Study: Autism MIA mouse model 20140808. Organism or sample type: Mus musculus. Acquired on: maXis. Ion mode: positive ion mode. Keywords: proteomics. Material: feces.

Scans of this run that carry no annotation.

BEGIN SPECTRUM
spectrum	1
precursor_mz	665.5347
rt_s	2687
mz[223.046] = 6;
mz[305.106] = 7;
mz[327.225] = 34;
mz[360.247] = 6;
mz[523.469] = 15;
mz[524.475] = 15;
mz[599.448] = 6;
mz[661.437] = 8;
mz[662.357] = 6;
mz[662.472] = 21;
mz[663.367] = 8;
mz[663.477] = 20;
mz[663.519] = 10;
mz[665.532] = 100
END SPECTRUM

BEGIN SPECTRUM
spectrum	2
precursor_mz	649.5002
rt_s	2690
mz[108.085] = 16;
mz[177.114] = 17;
mz[232.160] = 15;
mz[262.259] = 18;
mz[263.161] = 16;
mz[337.234] = 17;
mz[487.344] = 15;
mz[559.967] = 17;
mz[629.615] = 31;
mz[646.391] = 22;
mz[646.455] = 20;
mz[646.479] = 19;
mz[647.479] = 100;
mz[649.500] = 85
END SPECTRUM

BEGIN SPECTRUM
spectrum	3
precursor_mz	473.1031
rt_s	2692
mz[116.054] = 42;
mz[162.131] = 31;
mz[172.116] = 59;
mz[199.138] = 30;
mz[210.073] = 30;
mz[341.227] = 30;
mz[403.146] = 31;
mz[455.096] = 34;
mz[470.353] = 57;
mz[471.104] = 83;
mz[471.169] = 31;
mz[471.360] = 84;
mz[471.369] = 100;
mz[473.099] = 72
END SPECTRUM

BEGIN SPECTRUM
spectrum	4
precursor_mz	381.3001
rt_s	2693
mz[120.087] = 33;
mz[138.053] = 29;
mz[239.131] = 29;
mz[253.121] = 34;
mz[288.930] = 29;
mz[290.222] = 35;
mz[294.182] = 32;
mz[309.964] = 40;
mz[313.179] = 30;
mz[323.229] = 30;
mz[378.276] = 56;
mz[379.289] = 79;
mz[379.353] = 31;
mz[381.299] = 100
END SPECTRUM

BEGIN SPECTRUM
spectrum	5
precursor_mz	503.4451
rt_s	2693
mz[60.056] = 41;
mz[202.039] = 46;
mz[232.132] = 37;
mz[272.697] = 61;
mz[278.076] = 44;
mz[328.305] = 37;
mz[346.030] = 39;
mz[465.330] = 58;
mz[483.340] = 42;
mz[497.080] = 39;
mz[500.346] = 38;
mz[501.360] = 97;
mz[501.432] = 65;
mz[503.445] = 100
END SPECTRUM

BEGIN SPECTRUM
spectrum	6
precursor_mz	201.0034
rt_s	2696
mz[54.018] = 10;
mz[66.940] = 10;
mz[130.968] = 20;
mz[132.964] = 26;
mz[145.095] = 11;
mz[148.977] = 71;
mz[150.973] = 100;
mz[158.100] = 15;
mz[158.863] = 11;
mz[158.971] = 36;
mz[160.969] = 14;
mz[174.089] = 13;
mz[199.000] = 43;
mz[201.005] = 35
END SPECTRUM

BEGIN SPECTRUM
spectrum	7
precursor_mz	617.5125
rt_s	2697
mz[148.124] = 23;
mz[210.191] = 23;
mz[240.251] = 25;
mz[337.286] = 28;
mz[341.161] = 24;
mz[359.202] = 25;
mz[417.375] = 26;
mz[529.337] = 26;
mz[614.440] = 34;
mz[614.591] = 24;
mz[614.847] = 31;
mz[615.448] = 60;
mz[615.494] = 83;
mz[617.509] = 100
END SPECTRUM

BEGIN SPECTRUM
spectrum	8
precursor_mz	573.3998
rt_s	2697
mz[114.086] = 15;
mz[149.137] = 15;
mz[365.268] = 22;
mz[466.264] = 17;
mz[498.194] = 16;
mz[498.343] = 22;
mz[558.363] = 24;
mz[558.398] = 17;
mz[570.237] = 15;
mz[570.416] = 20;
mz[570.883] = 18;
mz[571.247] = 17;
mz[571.419] = 25;
mz[573.396] = 100
END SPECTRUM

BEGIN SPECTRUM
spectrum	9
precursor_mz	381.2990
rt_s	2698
mz[47.066] = 62;
mz[143.888] = 56;
mz[171.059] = 39;
mz[171.121] = 42;
mz[238.089] = 39;
mz[280.178] = 33;
mz[324.221] = 46;
mz[337.293] = 39;
mz[338.342] = 56;
mz[363.265] = 46;
mz[378.267] = 84;
mz[379.163] = 33;
mz[379.277] = 100;
mz[379.314] = 48
END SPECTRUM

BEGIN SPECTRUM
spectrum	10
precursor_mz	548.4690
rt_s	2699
mz[137.062] = 62;
mz[138.066] = 56;
mz[417.370] = 44;
mz[418.373] = 84;
mz[476.219] = 100;
mz[477.225] = 55;
mz[477.274] = 52;
mz[502.231] = 39;
mz[503.251] = 39;
mz[504.250] = 50;
mz[521.251] = 82;
mz[545.382] = 55;
mz[546.384] = 49;
mz[548.471] = 55
END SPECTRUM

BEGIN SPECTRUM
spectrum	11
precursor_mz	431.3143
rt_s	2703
mz[125.097] = 17;
mz[165.091] = 17;
mz[171.084] = 16;
mz[173.051] = 15;
mz[189.096] = 16;
mz[311.119] = 16;
mz[333.158] = 16;
mz[356.193] = 17;
mz[385.266] = 18;
mz[412.275] = 18;
mz[416.219] = 15;
mz[429.317] = 32;
mz[429.363] = 23;
mz[431.311] = 100
END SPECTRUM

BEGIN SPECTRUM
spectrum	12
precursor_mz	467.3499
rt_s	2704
mz[91.058] = 24;
mz[163.157] = 20;
mz[173.127] = 18;
mz[187.105] = 22;
mz[201.114] = 22;
mz[255.279] = 19;
mz[313.259] = 19;
mz[330.166] = 18;
mz[407.356] = 23;
mz[427.348] = 18;
mz[464.355] = 26;
mz[465.331] = 43;
mz[465.369] = 100;
mz[467.347] = 28
END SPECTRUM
